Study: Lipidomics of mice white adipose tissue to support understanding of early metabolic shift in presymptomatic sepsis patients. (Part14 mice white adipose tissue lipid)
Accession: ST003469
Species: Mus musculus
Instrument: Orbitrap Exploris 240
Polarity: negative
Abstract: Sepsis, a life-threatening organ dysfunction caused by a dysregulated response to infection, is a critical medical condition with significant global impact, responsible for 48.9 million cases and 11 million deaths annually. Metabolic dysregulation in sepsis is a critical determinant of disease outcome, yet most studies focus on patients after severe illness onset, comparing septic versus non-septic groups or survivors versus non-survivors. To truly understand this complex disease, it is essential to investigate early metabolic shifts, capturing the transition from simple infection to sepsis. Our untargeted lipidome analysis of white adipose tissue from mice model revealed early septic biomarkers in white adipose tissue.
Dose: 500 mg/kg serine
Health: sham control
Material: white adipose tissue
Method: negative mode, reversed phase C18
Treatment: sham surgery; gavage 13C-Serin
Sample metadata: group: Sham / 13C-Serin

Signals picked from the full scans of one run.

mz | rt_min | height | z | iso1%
837.176 | 4.74 | 8.5e5 | 1 | 85
823.115 | 4.74 | 7.4e5 | - | -
847.206 | 4.74 | 6.7e5 | - | -
972.103 | 4.74 | 6.4e5 | - | -
804.118 | 4.75 | 1.8e6 | 1 | 72
921.030 | 4.75 | 1.0e6 | - | -
858.116 | 4.75 | 9.6e5 | 1 | 65
201.071 | 4.75 | 9.2e5 | - | -
821.116 | 4.75 | 8.8e5 | - | -
200.802 | 4.75 | 6.0e5 | - | -
201.052 | 4.75 | 5.6e5 | - | -
201.047 | 4.75 | 4.1e5 | - | -
391.091 | 4.75 | 4.1e5 | - | -
820.186 | 4.76 | 2.3e6 | - | -
918.032 | 4.76 | 1.1e6 | 1 | 52
203.074 | 4.76 | 9.8e5 | - | -
507.121 | 4.76 | 9.7e5 | - | -
583.139 | 4.76 | 6.1e5 | - | -
888.117 | 4.76 | 5.6e5 | - | -
880.061 | 4.76 | 5.3e5 | - | -
905.061 | 4.76 | 5.1e5 | - | -
970.101 | 4.76 | 4.9e5 | - | -
201.302 | 4.76 | 4.6e5 | - | -
886.110 | 4.76 | 4.6e5 | - | -
288.936 | 4.77 | 5.6e5 | - | -
871.183 | 4.77 | 5.5e5 | 1 | 77
878.159 | 4.77 | 5.4e5 | - | -
200.797 | 4.77 | 4.6e5 | - | -
227.491 | 4.77 | 4.6e5 | - | -
847.086 | 4.77 | 3.6e5 | - | -
909.076 | 4.78 | 1.2e6 | 1 | 78
783.187 | 4.78 | 7.1e5 | - | -
582.141 | 4.78 | 6.4e5 | - | -
955.123 | 4.78 | 5.1e5 | - | -
860.112 | 4.78 | 4.2e5 | - | -
857.116 | 4.79 | 8.8e5 | - | -
729.177 | 4.79 | 7.4e5 | - | -
923.141 | 4.79 | 4.5e5 | - | -
887.116 | 4.79 | 3.9e5 | - | -
579.070 | 4.80 | 7.8e5 | - | -
